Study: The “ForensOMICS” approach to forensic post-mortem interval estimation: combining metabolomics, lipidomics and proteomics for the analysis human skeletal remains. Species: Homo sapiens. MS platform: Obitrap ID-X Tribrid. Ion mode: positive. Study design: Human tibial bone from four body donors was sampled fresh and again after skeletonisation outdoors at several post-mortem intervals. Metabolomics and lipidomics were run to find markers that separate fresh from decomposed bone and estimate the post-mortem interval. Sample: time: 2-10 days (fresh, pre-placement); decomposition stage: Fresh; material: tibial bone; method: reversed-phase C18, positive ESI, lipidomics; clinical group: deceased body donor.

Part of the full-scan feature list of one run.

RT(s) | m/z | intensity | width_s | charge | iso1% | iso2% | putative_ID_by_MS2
808 | 876.729 | 5.4e6 | 2 | - | - | - |
808 | 936.818 | 5.0e6 | 2 | - | - | - |
808 | 823.759 | 4.9e6 | 2 | - | - | - |
808 | 886.750 | 4.9e6 | 2 | 1 | 53 | - |
808 | 965.785 | 4.8e6 | 2 | - | - | - |
808 | 938.765 | 4.8e6 | 2 | 1 | 95 | - |
808 | 928.761 | 4.6e6 | 2 | - | - | - |
808 | 940.780 | 4.5e6 | 2 | - | - | - |
808 | 853.730 | 4.4e6 | 2 | - | - | - |
808 | 860.735 | 3.9e6 | 2 | - | - | - |
808 | 897.757 | 3.8e6 | 2 | - | - | - |
808 | 792.672 | 3.8e6 | 2 | 1 | 62 | - |
808 | 766.656 | 3.8e6 | 2 | - | - | - |
808 | 780.636 | 3.7e6 | 2 | - | - | - |
816 | 874.787 | 2.8e7 | 5 | 1 | 58 | - |
816 | 906.776 | 2.2e7 | 3 | 1 | 65 | - |
816 | 932.792 | 1.8e7 | 3 | 1 | 65 | - |
816 | 848.771 | 1.5e7 | 5 | 1 | 57 | - | TG 50:2, C53H98O6 [M+NH4]+
816 | 900.802 | 1.5e7 | 5 | 1 | 59 | - |
816 | 904.761 | 1.4e7 | 3 | 1 | 69 | - |
816 | 872.771 | 1.0e7 | 3 | 1 | 59 | - |
816 | 846.756 | 9.5e6 | 5 | 1 | 61 | - | TG 50:3, C53H96O6 [M+NH4]+
816 | 930.777 | 9.3e6 | 3 | 1 | 55 | - |
816 | 890.781 | 8.7e6 | 3 | 1 | 59 | - |
816 | 922.771 | 7.4e6 | 2 | 1 | 55 | - |
816 | 880.758 | 7.0e6 | 3 | 1 | 67 | 25 |
816 | 878.745 | 6.9e6 | 3 | 1 | 86 | - |
816 | 888.766 | 6.9e6 | 3 | 1 | 54 | - |
816 | 820.740 | 6.3e6 | 5 | 1 | 53 | - | TG 48:2, C51H94O6 [M+NH4]+
816 | 916.796 | 6.1e6 | 3 | 1 | 64 | - |
816 | 948.787 | 6.0e6 | 3 | 1 | 65 | - |
816 | 950.802 | 5.4e6 | 5 | 1 | 52 | - |
816 | 924.787 | 5.2e6 | 3 | 1 | 58 | - |
816 | 946.771 | 4.8e6 | 2 | 1 | 50 | - |
816 | 898.786 | 4.7e6 | 5 | 1 | 70 | - | C57H100O6 [M+NH4]+
816 | 822.755 | 4.7e6 | 5 | 1 | 47 | - |
816 | 920.755 | 4.3e6 | 2 | 1 | 74 | - |
816 | 918.810 | 4.0e6 | 3 | - | - | - |
816 | 782.652 | 3.9e6 | 5 | 1 | 49 | 24 |
816 | 862.750 | 3.7e6 | 3 | 1 | 65 | - |
